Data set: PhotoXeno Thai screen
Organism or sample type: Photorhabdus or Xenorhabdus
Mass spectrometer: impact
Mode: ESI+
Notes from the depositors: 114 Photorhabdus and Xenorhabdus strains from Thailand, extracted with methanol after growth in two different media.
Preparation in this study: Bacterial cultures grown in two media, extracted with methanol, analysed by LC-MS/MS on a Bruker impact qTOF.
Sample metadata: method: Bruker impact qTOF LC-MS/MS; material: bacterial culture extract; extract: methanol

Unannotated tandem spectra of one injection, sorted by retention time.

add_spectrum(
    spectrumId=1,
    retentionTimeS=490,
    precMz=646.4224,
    mz_array=np.array([102.066, 117.090, 124.080, 131.069, 133.085, 134.089, 144.076, 146.093, 155.099, 166.089, 168.107, 177.112, 188.103, 221.138]),
    intensity_array=np.array([707, 132, 491, 66, 999, 54, 168, 323, 130, 118, 117, 404, 74, 93])
)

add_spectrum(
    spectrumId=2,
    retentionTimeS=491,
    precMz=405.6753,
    mz_array=np.array([130.064, 131.066, 132.065, 132.101, 170.058, 304.120, 326.133, 327.135, 382.674, 383.181, 386.285, 396.669, 398.835, 405.679]),
    intensity_array=np.array([904, 182, 993, 359, 191, 457, 788, 150, 248, 121, 166, 159, 183, 999])
)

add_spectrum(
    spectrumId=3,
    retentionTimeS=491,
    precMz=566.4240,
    mz_array=np.array([102.066, 117.090, 124.080, 131.069, 133.086, 144.076, 146.094, 155.099, 166.090, 168.107, 177.112, 196.133, 210.148, 340.259]),
    intensity_array=np.array([827, 99, 622, 77, 999, 143, 330, 149, 118, 73, 329, 86, 67, 117])
)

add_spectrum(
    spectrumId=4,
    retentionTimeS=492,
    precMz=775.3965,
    mz_array=np.array([102.066, 124.080, 133.085, 177.112, 213.159, 312.228, 326.244, 327.247, 425.312, 426.316, 538.396, 539.398, 651.478, 756.428]),
    intensity_array=np.array([142, 134, 336, 170, 144, 168, 563, 108, 999, 274, 718, 251, 290, 128])
)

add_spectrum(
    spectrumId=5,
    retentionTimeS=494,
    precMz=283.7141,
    mz_array=np.array([100.111, 150.129, 174.055, 189.078, 192.093, 203.085, 204.092, 205.101, 220.088, 221.092, 235.112, 248.107, 249.110, 280.133]),
    intensity_array=np.array([162, 56, 91, 111, 338, 152, 80, 185, 999, 169, 134, 185, 56, 66])
)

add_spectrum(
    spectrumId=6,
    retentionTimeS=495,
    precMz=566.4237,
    mz_array=np.array([102.067, 124.080, 131.069, 133.085, 144.076, 146.093, 155.099, 166.091, 168.108, 177.112, 196.133, 210.149, 326.244, 566.428]),
    intensity_array=np.array([679, 507, 96, 999, 147, 295, 75, 75, 110, 358, 87, 292, 324, 126])
)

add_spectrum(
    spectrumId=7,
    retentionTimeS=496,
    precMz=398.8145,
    mz_array=np.array([129.100, 130.085, 147.111, 193.100, 253.156, 275.206, 384.248, 385.283, 386.274, 390.304, 390.807, 391.841, 393.782, 398.817]),
    intensity_array=np.array([90, 141, 181, 94, 87, 103, 253, 93, 102, 412, 137, 95, 255, 999])
)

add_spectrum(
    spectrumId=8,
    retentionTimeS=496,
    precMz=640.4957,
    mz_array=np.array([99.079, 102.066, 117.090, 124.080, 131.069, 133.085, 144.076, 146.093, 155.098, 166.090, 168.106, 177.112, 221.138, 640.496]),
    intensity_array=np.array([76, 690, 121, 597, 70, 999, 182, 283, 138, 120, 94, 422, 93, 80])
)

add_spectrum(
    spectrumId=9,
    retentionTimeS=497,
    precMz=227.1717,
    mz_array=np.array([110.058, 115.053, 118.036, 141.054, 144.045, 145.929, 149.022, 149.045, 150.027, 169.077, 188.071, 206.086, 213.016, 225.103]),
    intensity_array=np.array([243, 250, 297, 223, 263, 216, 736, 263, 830, 243, 378, 385, 257, 999])
)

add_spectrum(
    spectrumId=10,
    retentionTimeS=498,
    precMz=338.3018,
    mz_array=np.array([100.111, 105.032, 114.091, 129.101, 130.085, 134.954, 136.073, 185.163, 189.086, 191.085, 205.098, 240.233, 253.154, 326.244]),
    intensity_array=np.array([999, 687, 576, 743, 527, 512, 440, 616, 527, 512, 576, 687, 647, 536])
)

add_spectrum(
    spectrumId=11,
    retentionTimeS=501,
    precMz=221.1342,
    mz_array=np.array([103.004, 118.924, 121.027, 131.077, 134.956, 149.023, 150.026, 165.067, 190.075, 191.084, 192.092, 202.076, 203.082, 209.010]),
    intensity_array=np.array([80, 90, 202, 87, 278, 999, 261, 122, 142, 531, 389, 92, 78, 76])
)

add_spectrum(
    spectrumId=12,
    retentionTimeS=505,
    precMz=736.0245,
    mz_array=np.array([102.067, 117.090, 124.080, 133.085, 134.090, 144.076, 146.093, 166.090, 168.107, 177.111, 188.102, 199.125, 221.139, 232.130]),
    intensity_array=np.array([472, 189, 437, 999, 72, 234, 247, 285, 91, 405, 203, 106, 90, 76])
)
